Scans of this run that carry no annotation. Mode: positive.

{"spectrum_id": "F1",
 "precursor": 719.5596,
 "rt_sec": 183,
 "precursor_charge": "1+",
 "ms2": {"52.925": 5,"102.877": 4,"118.138": 4,"145.060": 4,"156.022": 4,"166.928": 4,"190.021": 4,"211.968": 4,"234.912": 6,"239.876": 4,"263.294": 4,"266.765": 3,"312.256": 4,"329.955": 11,"344.276": 5,"357.249": 4,"359.098": 4,"373.987": 5,"404.326": 3,"421.836": 4,"425.312": 4,"467.322": 4,"474.329": 3,"510.080": 3,"512.249": 4,"569.845": 12,"605.072": 4,"625.379": 4,"689.899": 14,"703.119": 3,"719.554": 100}}

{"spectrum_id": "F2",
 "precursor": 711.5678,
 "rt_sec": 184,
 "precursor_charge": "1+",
 "ms2": {"56.977": 9,"98.110": 8,"133.074": 8,"158.850": 6,"177.109": 43,"199.886": 7,"211.266": 6,"234.876": 7,"266.763": 7,"299.823": 7,"304.326": 6,"311.928": 6,"355.224": 17,"355.292": 13,"355.395": 11,"356.848": 6,"363.313": 6,"367.282": 100,"369.701": 7,"410.716": 7,"424.519": 7,"432.127": 7,"436.508": 6,"440.055": 6,"450.967": 10,"457.725": 6,"460.320": 6,"499.716": 6,"537.017": 16,"538.579": 6,"550.643": 13,"574.571": 7,"598.520": 6,"619.598": 6,"695.055": 9,"705.154": 6}}

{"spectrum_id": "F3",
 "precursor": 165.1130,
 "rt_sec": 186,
 "ms2": {"51.983": 11,"53.040": 51,"66.036": 62,"66.061": 15,"81.058": 10,"103.061": 11,"121.091": 20,"124.089": 100,"124.118": 22}}

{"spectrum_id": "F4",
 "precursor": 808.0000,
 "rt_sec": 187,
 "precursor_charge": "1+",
 "ms2": {"60.029": 7,"92.072": 8,"104.885": 6,"115.945": 7,"141.155": 8,"176.984": 6,"231.150": 6,"269.265": 8,"281.340": 7,"304.246": 7,"308.724": 7,"312.009": 8,"340.726": 7,"364.967": 7,"373.166": 15,"378.932": 7,"378.978": 62,"379.035": 14,"412.813": 6,"434.890": 6,"459.755": 7,"473.478": 7,"517.763": 7,"522.126": 6,"591.570": 7,"607.293": 9,"644.843": 9,"691.955": 7,"700.002": 10,"719.804": 7,"743.857": 16,"808.002": 100}}

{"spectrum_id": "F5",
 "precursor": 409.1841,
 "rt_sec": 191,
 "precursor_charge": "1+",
 "ms2": {"41.040": 34,"44.050": 8,"44.071": 3,"55.054": 26,"57.070": 100,"59.992": 41,"60.040": 3,"71.994": 7,"72.086": 4,"116.051": 75,"172.115": 24,"204.082": 21,"204.125": 3,"260.126": 2,"281.092": 2,"292.234": 2,"331.784": 2,"367.135": 4}}

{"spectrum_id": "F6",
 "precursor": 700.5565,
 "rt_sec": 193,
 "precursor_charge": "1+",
 "ms2": {"45.038": 20,"69.064": 12,"83.062": 12,"85.102": 34,"89.057": 71,"90.009": 18,"97.106": 23,"133.080": 28,"144.899": 15,"175.103": 100,"175.207": 15,"184.104": 14,"198.094": 14,"221.155": 16,"294.289": 24,"309.236": 12,"335.708": 13,"371.226": 16,"371.271": 19,"424.330": 13,"448.057": 12,"488.165": 21,"491.169": 30,"564.123": 13,"572.201": 13,"575.020": 16,"604.902": 19,"613.978": 13,"615.132": 14,"682.311": 12,"684.198": 11,"684.858": 13,"685.054": 13}}

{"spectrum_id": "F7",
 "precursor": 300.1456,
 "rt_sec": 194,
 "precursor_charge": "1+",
 "ms2": {"59.063": 9,"91.922": 13,"93.067": 17,"106.064": 50,"106.092": 14,"106.115": 6,"168.043": 15,"171.080": 4,"208.053": 8,"244.262": 6,"256.028": 4,"282.132": 11,"290.060": 100,"290.168": 20,"290.214": 20,"290.254": 11,"290.302": 11}}

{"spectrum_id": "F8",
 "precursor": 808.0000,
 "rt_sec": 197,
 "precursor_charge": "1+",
 "ms2": {"43.942": 6,"53.981": 6,"67.031": 7,"101.019": 8,"101.055": 13,"154.129": 7,"156.046": 6,"164.954": 10,"195.768": 8,"227.029": 6,"254.881": 7,"272.754": 9,"314.357": 7,"334.310": 27,"347.427": 7,"349.873": 6,"350.840": 6,"359.369": 8,"404.841": 6,"437.781": 12,"511.034": 6,"524.581": 6,"526.873": 11,"532.412": 6,"543.737": 6,"597.226": 6,"607.844": 6,"632.966": 6,"649.120": 7,"712.457": 7,"740.242": 7,"746.271": 8,"760.139": 8,"767.955": 6,"773.840": 6,"808.001": 100}}

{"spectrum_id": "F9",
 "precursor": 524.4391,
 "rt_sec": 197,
 "ms2": {"45.034": 18,"53.969": 8,"56.056": 10,"57.070": 35,"83.045": 8,"85.106": 31,"89.060": 100,"104.106": 54,"106.112": 9,"136.911": 9,"176.150": 12,"176.898": 10,"184.073": 87,"184.106": 20,"251.745": 12,"271.295": 12,"275.131": 16,"310.074": 9,"442.472": 9,"452.370": 12,"522.518": 10}}

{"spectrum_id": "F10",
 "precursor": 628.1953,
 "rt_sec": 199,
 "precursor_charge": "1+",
 "ms2": {"73.046": 40,"73.072": 12,"113.097": 41,"132.068": 21,"167.054": 14,"206.948": 13,"207.027": 22,"223.058": 12,"242.163": 11,"246.190": 12,"257.206": 10,"267.016": 37,"274.036": 11,"281.048": 20,"295.020": 19,"295.849": 13,"297.074": 14,"336.730": 11,"339.051": 27,"346.732": 11,"355.070": 100,"358.924": 11,"371.095": 43,"402.113": 16,"428.839": 11,"445.116": 22,"480.463": 10,"576.937": 10,"578.428": 11,"583.754": 23,"602.136": 11}}

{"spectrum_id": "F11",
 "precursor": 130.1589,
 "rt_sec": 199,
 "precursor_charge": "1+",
 "ms2": {"47.494": 66,"62.798": 69,"65.591": 68,"78.554": 76,"94.468": 93,"101.443": 100,"110.361": 76}}

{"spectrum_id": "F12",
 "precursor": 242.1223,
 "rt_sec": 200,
 "ms2": {"41.041": 49,"48.039": 54,"65.040": 18,"77.041": 22,"77.066": 12,"79.049": 19,"79.072": 12,"79.888": 11,"93.052": 100,"93.076": 26,"106.062": 59,"106.085": 25,"106.118": 10,"108.044": 16,"128.040": 11,"138.008": 10,"142.066": 10}}

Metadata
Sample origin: Rattus norvegicus
Study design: Rats were fed diets differing in starch type (control amylopectin starch, high-amylose resistant starch, whole grain waxy flour, whole grain high-amylose flour). Plasma metabolites, especially indoles and bile salts that gut microbiota may modify, were profiled by mass spectrometry.
Sample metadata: treatment: whole grain waxy flour control; group: pooled sample per diet group; method: lipidomics CSH MS/MS positive; material: plasma
Title: Metabolomics Workbench ST000343 - GNPS - Modification of metabolites by gut microbiota in response to diet
MassIVE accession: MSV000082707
